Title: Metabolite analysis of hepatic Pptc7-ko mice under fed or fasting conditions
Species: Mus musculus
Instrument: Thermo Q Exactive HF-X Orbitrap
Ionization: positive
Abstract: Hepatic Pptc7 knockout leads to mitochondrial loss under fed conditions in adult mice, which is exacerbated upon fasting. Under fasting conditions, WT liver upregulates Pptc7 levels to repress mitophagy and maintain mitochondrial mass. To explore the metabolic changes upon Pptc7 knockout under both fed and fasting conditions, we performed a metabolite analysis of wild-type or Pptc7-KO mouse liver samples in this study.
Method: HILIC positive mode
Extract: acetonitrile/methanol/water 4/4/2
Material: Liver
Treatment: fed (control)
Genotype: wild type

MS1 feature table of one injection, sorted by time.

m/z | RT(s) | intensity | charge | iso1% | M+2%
818.5047 | 427 | 5.3e5 | - | - | -
800.6153 | 428 | 3.1e6 | 1 | 45 | -
601.5176 | 428 | 1.0e6 | - | - | -
603.5323 | 428 | 8.2e5 | - | - | -
862.5513 | 428 | 7.6e5 | 1 | 54 | -
748.5771 | 428 | 6.5e5 | - | - | -
824.5524 | 429 | 2.1e6 | 1 | 32 | -
822.5365 | 429 | 1.4e6 | 1 | 46 | -
88.0758 | 429 | 1.4e6 | - | - | -
759.9255 | 429 | 7.9e5 | - | - | -
124.9997 | 429 | 5.3e5 | - | - | -
757.1974 | 429 | 4.5e5 | - | - | -
799.5397 | 429 | 9.7e5 | - | - | -
744.5879 | 429 | 9.0e5 | - | - | -
794.5051 | 429 | 5.4e5 | - | - | -
269.0874 | 430 | 2.3e6 | - | - | -
746.6044 | 430 | 1.3e6 | 1 | 60 | -
753.4790 | 430 | 8.6e5 | - | - | -
718.5377 | 430 | 4.2e5 | - | - | -
188.0558 | 431 | 2.8e6 | 1 | 10 | -
575.5024 | 431 | 1.4e6 | 1 | 37 | -
836.5439 | 431 | 6.2e5 | - | - | -
276.1914 | 431 | 6.0e5 | - | - | -
770.0602 | 431 | 5.9e5 | - | - | -
718.5735 | 431 | 5.1e5 | - | - | -
780.0458 | 431 | 4.8e5 | - | - | -
864.5657 | 431 | 4.3e5 | - | - | -
218.9429 | 431 | 3.3e5 | - | - | -
116.1070 | 432 | 3.2e6 | - | - | -
130.1225 | 432 | 2.6e6 | 1 | 11 | -
752.5233 | 432 | 1.3e6 | 1 | 40 | -
781.0523 | 432 | 1.3e6 | 1 | 59 | -
720.5513 | 432 | 1.2e6 | 1 | 37 | -
88.1124 | 432 | 1.2e6 | - | - | -
766.5345 | 432 | 7.5e5 | 1 | 69 | -
795.0664 | 432 | 7.2e5 | - | - | -
262.1909 | 432 | 7.0e5 | - | - | -
704.5198 | 432 | 7.0e5 | - | - | -
770.5064 | 432 | 6.7e5 | - | - | -
793.0524 | 432 | 6.6e5 | - | - | -
728.5201 | 432 | 5.3e5 | - | - | -
307.0433 | 432 | 4.8e5 | - | - | -
114.0914 | 432 | 4.3e5 | - | - | -
112.1122 | 432 | 4.2e5 | - | - | -
774.5616 | 432 | 3.7e5 | - | - | -
139.1309 | 432 | 3.6e5 | - | - | -
90.0553 | 432 | 3.0e5 | - | - | -
99.0807 | 432 | 3.0e5 | - | - | -
150.0912 | 432 | 2.8e5 | - | - | -
706.5358 | 432 | 2.4e6 | 1 | 50 | -
291.0693 | 432 | 1.7e6 | - | - | -
288.2526 | 432 | 1.0e6 | - | - | -
415.2103 | 432 | 7.6e5 | - | - | -
681.4826 | 432 | 6.4e5 | - | - | -
720.5890 | 432 | 6.3e5 | 1 | 67 | -
805.0510 | 432 | 6.2e5 | - | - | -
313.2841 | 432 | 5.8e5 | - | - | -
166.1336 | 432 | 3.8e5 | - | - | -
360.2004 | 432 | 3.1e5 | - | - | -
866.5309 | 433 | 8.0e5 | - | - | -
230.1858 | 433 | 5.9e5 | - | - | -
526.2916 | 433 | 4.4e5 | - | - | -
818.0573 | 433 | 4.2e5 | - | - | -
158.1173 | 433 | 3.5e5 | - | - | -
139.9145 | 433 | 3.4e5 | - | - | -
306.2632 | 433 | 3.4e5 | - | - | -
172.1328 | 433 | 3.2e5 | - | - | -
868.5408 | 433 | 3.1e5 | - | - | -
95.0607 | 433 | 3.0e5 | - | - | -
99.0920 | 433 | 2.9e5 | - | - | -
102.0916 | 433 | 3.4e6 | 1 | 6 | -
129.1021 | 433 | 3.1e6 | - | - | -
156.1016 | 433 | 2.3e6 | - | - | -
186.1849 | 433 | 1.8e6 | - | - | -
130.0861 | 433 | 1.8e6 | - | - | -
188.1100 | 433 | 5.4e5 | - | - | -
101.0712 | 433 | 4.4e5 | - | - | -
764.5342 | 433 | 4.3e5 | - | - | -
627.5328 | 433 | 3.6e5 | - | - | -
202.2162 | 433 | 3.6e5 | - | - | -
526.4305 | 433 | 3.4e5 | - | - | -
221.1695 | 433 | 3.0e5 | - | - | -
109.0762 | 433 | 3.0e5 | - | - | -
165.1133 | 433 | 2.9e5 | - | - | -
124.0868 | 434 | 3.3e6 | - | - | -
104.1072 | 434 | 2.2e6 | - | - | -
132.1018 | 434 | 8.2e5 | - | - | -
98.0716 | 434 | 5.3e5 | - | - | -
88.0509 | 434 | 4.9e5 | - | - | -
154.0972 | 434 | 4.7e5 | - | - | -
482.3234 | 434 | 3.7e5 | - | - | -
194.1384 | 434 | 2.2e6 | - | - | -
74.0969 | 434 | 1.4e6 | - | - | -
148.1118 | 434 | 8.8e5 | - | - | -
131.0813 | 434 | 8.7e5 | - | - | -
867.5420 | 434 | 6.8e5 | - | - | -
197.1645 | 434 | 5.0e5 | - | - | -
917.5563 | 434 | 4.7e5 | - | - | -
176.1278 | 434 | 3.6e5 | - | - | -
139.1227 | 434 | 3.3e5 | - | - | -
929.5025 | 434 | 3.3e5 | - | - | -
346.3309 | 434 | 2.9e5 | - | - | -
274.2734 | 435 | 1.9e6 | 1 | 16 | -
865.5264 | 435 | 1.9e6 | - | - | -
143.1177 | 435 | 1.2e6 | - | - | -
913.5271 | 435 | 1.1e6 | 1 | 56 | -
889.5261 | 435 | 9.3e5 | 1 | 54 | -
701.4087 | 435 | 6.8e5 | - | - | -
172.1151 | 435 | 6.5e5 | - | - | -
893.5578 | 435 | 6.5e5 | 1 | 58 | -
891.5424 | 435 | 6.4e5 | - | - | -
881.5005 | 435 | 4.0e5 | - | - | -
231.2507 | 435 | 4.0e5 | - | - | -
246.2423 | 435 | 3.4e5 | - | - | -
158.1537 | 435 | 1.8e6 | 1 | 9 | -
165.1384 | 435 | 1.7e6 | - | - | -
148.9931 | 435 | 1.4e6 | - | - | -
177.1383 | 435 | 1.0e6 | - | - | -
244.2631 | 435 | 7.2e5 | - | - | -
441.3313 | 435 | 7.0e5 | 1 | 36 | -
454.2918 | 435 | 6.8e5 | 1 | 32 | -
302.3047 | 435 | 5.6e5 | - | - | -
196.1805 | 435 | 5.4e5 | - | - | -
97.0763 | 435 | 3.8e5 | - | - | -
184.1329 | 435 | 3.5e5 | - | - | -
286.3098 | 435 | 3.2e5 | - | - | -
85.0765 | 435 | 3.2e5 | - | - | -
120.0808 | 436 | 3.5e6 | 1 | 11 | -
107.9670 | 436 | 1.8e6 | - | - | -
137.1071 | 436 | 7.9e5 | - | - | -
110.0966 | 436 | 4.9e5 | - | - | -
180.1492 | 436 | 4.8e5 | - | - | -
94.0454 | 436 | 4.6e5 | - | - | -
182.1649 | 436 | 3.3e5 | - | - | -
134.0962 | 436 | 3.1e5 | - | - | -
111.0918 | 437 | 1.9e6 | - | - | -
74.0969 | 437 | 1.7e6 | - | - | -
151.1227 | 437 | 5.5e5 | - | - | -
192.9441 | 437 | 3.7e5 | - | - | -
534.3029 | 437 | 3.1e5 | - | - | -
73.0766 | 437 | 2.8e5 | - | - | -
116.1071 | 437 | 3.6e6 | 1 | 9 | -
376.2585 | 437 | 1.9e6 | - | - | -
502.2771 | 437 | 9.9e5 | 1 | 39 | -
119.1260 | 437 | 6.9e5 | - | - | -
398.2408 | 437 | 6.7e5 | 1 | 27 | -
123.9407 | 437 | 5.1e5 | - | - | -
454.3882 | 437 | 4.9e5 | - | - | -
155.1176 | 437 | 4.7e5 | - | - | -
178.0318 | 437 | 4.2e5 | - | - | -
164.0559 | 437 | 3.9e5 | - | - | -
453.1666 | 437 | 3.8e5 | - | - | -
206.1206 | 437 | 3.7e5 | - | - | -
480.3080 | 437 | 3.3e5 | - | - | -
184.1441 | 437 | 3.2e5 | - | - | -
156.1129 | 438 | 1.8e6 | - | - | -
685.4346 | 438 | 1.4e6 | 1 | 53 | -
144.1381 | 438 | 1.0e6 | - | - | -
253.2381 | 438 | 7.2e5 | - | - | -
255.2187 | 438 | 6.3e5 | - | - | -
463.3267 | 438 | 5.0e5 | - | - | -
194.1648 | 438 | 4.9e5 | - | - | -
290.2683 | 438 | 3.5e5 | - | - | -
111.5193 | 438 | 3.5e5 | - | - | -
225.0290 | 438 | 9.4e5 | - | - | -
115.0867 | 438 | 8.8e5 | - | - | -
102.0341 | 438 | 6.9e5 | - | - | -
260.1465 | 438 | 4.2e5 | - | - | -
118.0863 | 438 | 3.4e5 | - | - | -
243.9998 | 438 | 3.1e5 | - | - | -
170.9696 | 438 | 2.9e5 | - | - | -
721.5057 | 439 | 2.6e6 | 1 | 55 | 12
876.5499 | 439 | 2.4e6 | 1 | 50 | -
216.1202 | 439 | 1.9e6 | 1 | 9 | -
878.5669 | 439 | 1.4e6 | 1 | 53 | -
448.3408 | 439 | 1.2e6 | 1 | 33 | -
236.1753 | 439 | 7.6e5 | - | - | -
446.3253 | 439 | 6.8e5 | 1 | 32 | -
212.1178 | 439 | 6.0e5 | - | - | -
170.1285 | 439 | 5.0e5 | - | - | -
473.2637 | 439 | 4.7e5 | 1 | 40 | -
100.1123 | 439 | 4.4e5 | - | - | -
437.1926 | 439 | 4.1e5 | - | - | -
234.1961 | 439 | 4.0e5 | - | - | -
209.0517 | 439 | 4.0e5 | - | - | -
450.3572 | 439 | 3.7e5 | - | - | -
169.1333 | 439 | 3.5e5 | - | - | -
163.1227 | 439 | 3.3e5 | - | - | -
189.9696 | 439 | 3.3e5 | - | - | -
162.1486 | 439 | 2.9e5 | - | - | -
172.0941 | 439 | 1.9e6 | - | - | -
425.3446 | 439 | 1.9e6 | - | - | -
509.4307 | 439 | 6.7e5 | - | - | -
184.0026 | 439 | 5.2e5 | - | - | -
377.2623 | 439 | 4.9e5 | - | - | -
452.3727 | 439 | 4.5e5 | - | - | -
160.1078 | 439 | 4.0e5 | - | - | -
267.0081 | 439 | 3.4e5 | - | - | -
702.4122 | 439 | 3.2e5 | - | - | -
428.3735 | 440 | 8.9e5 | 1 | 34 | -
882.5958 | 440 | 5.1e5 | - | - | -
87.1002 | 440 | 3.8e5 | - | - | -
240.9751 | 440 | 3.6e5 | - | - | -
344.9838 | 440 | 3.5e5 | - | - | -
884.6113 | 440 | 3.0e5 | - | - | -
202.9734 | 440 | 2.8e5 | - | - | -
423.3286 | 440 | 2.8e5 | - | - | -
860.6140 | 441 | 3.0e6 | 1 | 48 | -
870.5401 | 441 | 2.0e6 | 1 | 45 | -
862.6287 | 441 | 1.6e6 | 1 | 45 | -
790.5725 | 441 | 1.1e6 | 1 | 40 | -
939.5415 | 441 | 7.3e5 | - | - | -
818.6045 | 441 | 6.7e5 | 1 | 60 | -
841.5555 | 441 | 6.5e5 | - | - | -
846.5930 | 441 | 4.8e5 | - | - | -
247.0035 | 441 | 4.8e5 | - | - | -
941.5562 | 441 | 4.7e5 | - | - | -
832.0718 | 441 | 4.1e5 | - | - | -
812.5434 | 441 | 3.8e5 | - | - | -
472.3415 | 441 | 3.1e5 | - | - | -
838.6279 | 441 | 1.7e6 | 1 | 39 | -
872.5549 | 441 | 1.7e6 | 1 | 62 | -
842.5628 | 441 | 1.2e6 | 1 | 51 | -
766.5722 | 441 | 1.1e6 | 1 | 48 | -
848.6090 | 441 | 9.5e5 | 1 | 69 | -
840.5518 | 441 | 5.0e5 | - | - | -
843.0665 | 441 | 4.9e5 | 2 | 129 | -
435.7687 | 441 | 3.6e5 | - | - | -
818.5646 | 442 | 2.5e6 | 1 | 68 | -
848.5540 | 442 | 1.6e6 | 1 | 52 | -
824.6150 | 442 | 1.3e6 | 1 | 52 | -
826.5332 | 442 | 2.2e6 | 1 | 53 | -
794.6039 | 442 | 1.9e6 | 1 | 46 | 30
792.5871 | 442 | 1.1e6 | 1 | 45 | -
910.5503 | 442 | 1.1e6 | 1 | 51 | -
888.5608 | 442 | 9.5e5 | - | - | -
422.7610 | 442 | 8.8e5 | 2 | 71 | -
819.0606 | 442 | 7.1e5 | 1 | 65 | -
829.0532 | 442 | 7.0e5 | - | - | -
923.5072 | 442 | 6.3e5 | - | - | -
904.5343 | 442 | 5.8e5 | 1 | 91 | -
915.5828 | 442 | 3.2e5 | - | - | -
817.5522 | 443 | 1.5e6 | - | - | -
816.5475 | 443 | 9.7e5 | 2 | 87 | -
818.0553 | 443 | 6.8e5 | - | - | -
826.0439 | 443 | 6.7e5 | - | - | -
336.2721 | 443 | 4.9e5 | - | - | -
185.0763 | 443 | 3.0e5 | - | - | -
792.5517 | 444 | 2.8e6 | - | - | -
794.5653 | 444 | 2.6e6 | 1 | 47 | -
793.5559 | 444 | 2.5e6 | - | - | -
768.5884 | 444 | 1.7e6 | 1 | 51 | -
410.7610 | 444 | 1.2e6 | 2 | 35 | -
806.0581 | 444 | 1.1e6 | 1 | 65 | -
886.5508 | 444 | 1.0e6 | 1 | 49 | -
880.5352 | 444 | 9.2e5 | - | - | -
814.5432 | 444 | 7.2e5 | - | - | -
801.5421 | 444 | 5.3e5 | - | - | -
768.5514 | 444 | 2.0e6 | - | - | -
818.5070 | 444 | 6.5e5 | - | - | -
850.5668 | 444 | 3.5e5 | - | - | -
335.2684 | 445 | 2.4e6 | - | - | -
882.5507 | 445 | 4.9e5 | - | - | -
412.7766 | 445 | 4.8e5 | - | - | -
124.9997 | 445 | 3.2e5 | - | - | -
822.5364 | 445 | 2.5e6 | 1 | 45 | -
824.5532 | 445 | 2.4e6 | 1 | 45 | -
800.6151 | 445 | 2.2e6 | 1 | 59 | -
794.0580 | 445 | 7.5e5 | - | - | -
411.7682 | 445 | 7.4e5 | - | - | -
795.0643 | 445 | 7.4e5 | 1 | 67 | -
889.5656 | 445 | 3.4e5 | - | - | -
890.5813 | 446 | 6.1e5 | 1 | 48 | -
242.0225 | 446 | 3.5e5 | - | - | -
789.5445 | 446 | 3.5e5 | 2 | 109 | -
184.0730 | 446 | 3.7e6 | - | - | -
398.7610 | 446 | 1.7e6 | 1 | 32 | -
816.6183 | 446 | 9.6e5 | - | - | -
794.5048 | 446 | 8.4e5 | 1 | 70 | -
779.0483 | 446 | 5.9e5 | - | - | -
780.0439 | 446 | 5.3e5 | - | - | -
202.9938 | 446 | 5.0e5 | - | - | -
124.0241 | 446 | 4.5e5 | - | - | -
862.5520 | 447 | 3.2e6 | 1 | 48 | -
781.0509 | 447 | 2.3e6 | 1 | 52 | 28
856.5362 | 447 | 2.0e6 | 1 | 50 | -
769.5542 | 447 | 1.7e6 | 2 | 52 | -
399.2623 | 447 | 1.5e6 | 2 | 37 | -
777.5390 | 447 | 1.3e6 | 2 | 49 | -
840.5591 | 447 | 1.3e6 | 1 | 43 | -
746.6045 | 447 | 1.3e6 | 1 | 33 | -
876.5079 | 447 | 1.0e6 | - | - | -
771.0600 | 447 | 9.2e5 | - | - | -
875.5054 | 447 | 9.0e5 | - | - | -
763.7045 | 447 | 5.8e5 | - | - | -
753.4830 | 447 | 5.3e5 | - | - | -
957.5105 | 447 | 5.2e5 | - | - | -
878.5232 | 447 | 5.1e5 | - | - | -
874.5046 | 447 | 4.9e5 | - | - | -
860.5377 | 447 | 4.6e5 | - | - | -
206.0771 | 448 | 3.4e6 | - | - | -
140.9854 | 448 | 6.0e5 | - | - | -
768.0428 | 448 | 6.0e5 | 1 | 78 | -
208.0747 | 448 | 4.7e5 | - | - | -
157.9741 | 448 | 3.5e5 | - | - | -
203.9950 | 448 | 3.4e5 | - | - | -
200.9963 | 448 | 3.7e6 | - | - | -
752.5194 | 448 | 2.7e6 | 1 | 40 | -
140.0015 | 448 | 2.3e6 | - | - | -
865.5260 | 448 | 1.7e6 | 1 | 48 | -
766.5335 | 448 | 1.1e6 | 1 | 77 | -
770.5069 | 448 | 8.0e5 | - | - | -
240.0273 | 448 | 7.0e5 | - | - | -
185.0210 | 448 | 6.1e5 | - | - | -
938.5402 | 448 | 4.8e5 | - | - | -
183.0611 | 448 | 4.7e5 | - | - | -
357.9873 | 448 | 4.5e5 | - | - | -
817.6219 | 448 | 4.5e5 | - | - | -
282.9485 | 448 | 3.3e5 | - | - | -
209.0516 | 448 | 2.8e5 | - | - | -
836.5419 | 449 | 3.2e6 | 1 | 50 | 24
370.2944 | 449 | 3.1e6 | 1 | 24 | -
422.3247 | 449 | 1.6e6 | 1 | 25 | -
241.0250 | 449 | 1.5e6 | - | - | -
373.3135 | 449 | 1.3e6 | - | - | -
240.9750 | 449 | 1.1e6 | - | - | -
720.5518 | 449 | 9.1e5 | - | - | -
280.9536 | 449 | 9.0e5 | - | - | -
139.0177 | 449 | 8.6e5 | - | - | -
834.5255 | 449 | 7.7e5 | 1 | 52 | -
772.5214 | 449 | 7.5e5 | - | - | -
263.0309 | 449 | 6.5e5 | - | - | -
339.0169 | 449 | 6.0e5 | - | - | -
323.0394 | 449 | 6.0e5 | - | - | -
382.2943 | 449 | 5.7e5 | - | - | -
704.5203 | 449 | 5.3e5 | 1 | 42 | -
858.5208 | 449 | 5.1e5 | - | - | -
720.5888 | 449 | 5.0e5 | - | - | -
338.9668 | 449 | 4.2e5 | - | - | -
362.9564 | 449 | 4.0e5 | - | - | -
288.0299 | 449 | 3.8e5 | - | - | -
718.5370 | 449 | 3.8e5 | - | - | -
445.9572 | 449 | 3.6e5 | - | - | -
297.9254 | 449 | 3.6e5 | - | - | -
651.5333 | 449 | 3.5e5 | - | - | -
412.3413 | 449 | 3.4e5 | - | - | -
845.5273 | 449 | 3.0e5 | - | - | -
706.5365 | 449 | 1.6e6 | 1 | 49 | -
396.3102 | 449 | 9.4e5 | 1 | 22 | -
394.2925 | 449 | 6.2e5 | - | - | -
158.9720 | 449 | 5.6e5 | - | - | -
364.0157 | 449 | 5.5e5 | - | - | -
728.5196 | 449 | 5.3e5 | 1 | 49 | -
386.3257 | 449 | 4.3e5 | - | - | -
139.9876 | 449 | 4.3e5 | - | - | -
453.1665 | 449 | 4.0e5 | - | - | -
144.1380 | 449 | 3.5e5 | - | - | -
358.2943 | 449 | 2.8e5 | - | - | -
281.9514 | 450 | 1.9e6 | - | - | -
685.4344 | 450 | 1.6e6 | 1 | 43 | -
304.0074 | 450 | 1.1e6 | - | - | -
701.4083 | 450 | 7.5e5 | 1 | 42 | -
420.9696 | 450 | 7.0e5 | - | - | -
437.1925 | 450 | 5.2e5 | 1 | 33 | -
627.5332 | 450 | 3.9e5 | 1 | 39 | -
322.9780 | 450 | 3.8e5 | - | - | -
302.1957 | 450 | 3.7e5 | - | - | -
398.9638 | 450 | 3.3e5 | - | - | -
726.4617 | 450 | 3.0e5 | - | - | -
129.1021 | 450 | 1.3e6 | - | - | -
808.5126 | 450 | 1.2e6 | - | - | -
329.0063 | 450 | 8.3e5 | - | - | -
420.3077 | 450 | 7.4e5 | 1 | 30 | -
130.1225 | 450 | 5.4e5 | - | - | -
379.9933 | 450 | 5.0e5 | - | - | -
750.5207 | 450 | 4.8e5 | 1 | 53 | -
814.5505 | 450 | 4.2e5 | - | - | -
404.9924 | 450 | 3.9e5 | - | - | -
167.0482 | 451 | 1.6e6 | - | - | -
297.9904 | 451 | 3.8e5 | - | - | -
263.9845 | 451 | 2.9e5 | - | - | -
116.0707 | 452 | 1.3e6 | - | - | -
120.9662 | 452 | 7.4e5 | - | - | -
170.1285 | 452 | 5.3e5 | - | - | -
180.0441 | 452 | 3.2e5 | - | - | -
363.9543 | 453 | 1.0e6 | - | - | -
206.0271 | 453 | 4.7e5 | - | - | -
278.9549 | 453 | 4.7e5 | - | - | -
360.9575 | 453 | 3.7e5 | - | - | -
262.9810 | 453 | 3.6e6 | - | - | -
118.1227 | 453 | 2.3e6 | 1 | 7 | -
812.5422 | 453 | 2.3e6 | 1 | 58 | -
344.9838 | 453 | 2.2e6 | - | - | -
247.0034 | 453 | 1.7e6 | 1 | 13 | 15
107.9670 | 453 | 1.1e6 | - | - | -
426.9866 | 453 | 6.5e5 | - | - | -
398.2408 | 453 | 6.1e5 | - | - | -
809.5169 | 453 | 5.2e5 | - | - | -
810.5278 | 453 | 4.8e5 | - | - | -
100.0872 | 453 | 4.7e5 | - | - | -
